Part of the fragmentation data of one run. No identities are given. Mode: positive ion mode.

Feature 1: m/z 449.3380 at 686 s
OTHER PEAKS (below 20%): 102.133 367.174
MAIN PEAKS (above 20% of base peak): 59.062 449.340

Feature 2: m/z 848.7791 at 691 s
OTHER PEAKS (below 20%): 471.067 549.459 551.537 576.496 577.505 577.526 577.543 603.536 813.742 831.852 831.874
MAIN PEAKS (above 20% of base peak): 549.488 551.496 575.503

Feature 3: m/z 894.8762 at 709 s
OTHER PEAKS (below 20%): 537.521 537.542 551.500 565.555 579.525 593.583 635.608 649.643 859.708 871.768 877.859
MAIN PEAKS (above 20% of base peak): 607.564 621.615 894.865

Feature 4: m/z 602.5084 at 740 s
OTHER PEAKS (below 20%): 212.119 384.309 385.324 525.218 555.272
MAIN PEAKS (above 20% of base peak): 88.113 602.517

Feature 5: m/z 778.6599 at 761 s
OTHER PEAKS (below 20%): 193.015 209.012 221.047 237.041 461.290 489.320 491.336 713.579 725.611 760.651 761.632
MAIN PEAKS (above 20% of base peak): 473.329 743.618 778.655

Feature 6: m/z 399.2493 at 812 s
OTHER PEAKS (below 20%): 57.072 88.113 102.126 180.976 199.072 279.053 299.161 320.949 339.155 380.918 381.313
MAIN PEAKS (above 20% of base peak): 256.964 338.967 399.253

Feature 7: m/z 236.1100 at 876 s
OTHER PEAKS (below 20%): 74.932 86.099 98.975 99.045 134.987 153.067 158.012 180.110 194.094 201.114 219.092 219.131
MAIN PEAKS (above 20% of base peak): 159.064 236.112

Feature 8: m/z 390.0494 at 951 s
MAIN PEAKS (above 20% of base peak): 107.968 222.964 264.020 284.900 304.939 304.969 312.933 329.866 329.954 330.026 346.020 348.992 355.077 355.282

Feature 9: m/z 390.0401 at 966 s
OTHER PEAKS (below 20%): 264.022
MAIN PEAKS (above 20% of base peak): 107.966 222.967 252.907 304.969 312.928 329.850 329.948 329.986 346.031 348.995 349.058 355.071 355.286

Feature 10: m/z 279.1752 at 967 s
OTHER PEAKS (below 20%): 54.988 88.112 121.027 158.012 173.051 201.046 205.085 219.016 219.054 219.090
MAIN PEAKS (above 20% of base peak): 98.976 149.023 158.996 159.032

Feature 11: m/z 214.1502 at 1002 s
OTHER PEAKS (below 20%): 77.040 85.042 112.968 113.951 127.037 154.978 158.025 172.143
MAIN PEAKS (above 20% of base peak): 113.034 127.086 155.081 172.987 197.128 214.153

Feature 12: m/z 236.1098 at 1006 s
OTHER PEAKS (below 20%): 57.038 74.931 98.977 113.060 134.031 134.990 152.042 180.111 194.091 194.131 219.094
MAIN PEAKS (above 20% of base peak): 158.012 159.065 236.114

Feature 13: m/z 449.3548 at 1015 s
OTHER PEAKS (below 20%): 102.126 350.340
MAIN PEAKS (above 20% of base peak): 59.063

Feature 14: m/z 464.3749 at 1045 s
OTHER PEAKS (below 20%): 73.048 88.113 102.126 149.023 223.063 341.015 342.028 429.097 447.104
MAIN PEAKS (above 20% of base peak): 74.097 343.016 431.081 447.123 464.369

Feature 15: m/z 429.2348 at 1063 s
OTHER PEAKS (below 20%): 88.114 182.952 264.954 308.960 309.044 324.911 324.941 341.010 346.965 368.958 368.980 369.063 383.333
MAIN PEAKS (above 20% of base peak): 429.240

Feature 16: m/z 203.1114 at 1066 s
OTHER PEAKS (below 20%): 84.000 101.950 102.091 102.128 111.005 142.975 143.019 161.030 161.065 161.970
MAIN PEAKS (above 20% of base peak): 82.999 101.009 143.055 203.113

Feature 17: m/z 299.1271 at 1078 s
OTHER PEAKS (below 20%): 96.951 98.977 136.921 153.014 177.947 178.898 194.919 216.950 238.915 280.921
MAIN PEAKS (above 20% of base peak): 130.939 187.001 243.065 299.128

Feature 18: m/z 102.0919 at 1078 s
OTHER PEAKS (below 20%): 58.069 60.083 74.098
MAIN PEAKS (above 20% of base peak): 60.048 102.094

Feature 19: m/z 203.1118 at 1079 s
OTHER PEAKS (below 20%): 101.947 101.954 102.093 111.005 142.999 143.019 143.072 144.056 161.068 186.091
MAIN PEAKS (above 20% of base peak): 82.998 101.008 143.054 203.114

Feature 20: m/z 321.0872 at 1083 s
OTHER PEAKS (below 20%): 98.976 154.932 156.970 172.943 172.973 216.949 218.980 240.987 259.002 260.956 279.043 321.088
MAIN PEAKS (above 20% of base peak): 200.972 261.028

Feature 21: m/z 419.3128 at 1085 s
OTHER PEAKS (below 20%): 71.088 167.042 192.879 256.928 293.179 298.974 338.965 358.983
MAIN PEAKS (above 20% of base peak): 149.021 216.951 256.965 298.951 358.961 419.319

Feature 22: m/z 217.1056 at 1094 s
OTHER PEAKS (below 20%): 54.990 54.997 71.953 101.052 111.047 158.945 172.957 173.074 174.941
MAIN PEAKS (above 20% of base peak): 98.977 114.919 155.068 157.015 217.109

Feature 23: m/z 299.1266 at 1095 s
OTHER PEAKS (below 20%): 96.951 98.977 153.015 180.976 187.024 194.931 216.954 239.029 256.965 257.970
MAIN PEAKS (above 20% of base peak): 130.938 187.000 243.065 299.125

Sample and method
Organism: Homo sapiens
Material: plasma
Dataset: Metabolomics Workbench ST000708 - GNPS - Metabolic effects of weight reduction of very low energy diet vs dietary counseling
MassIVE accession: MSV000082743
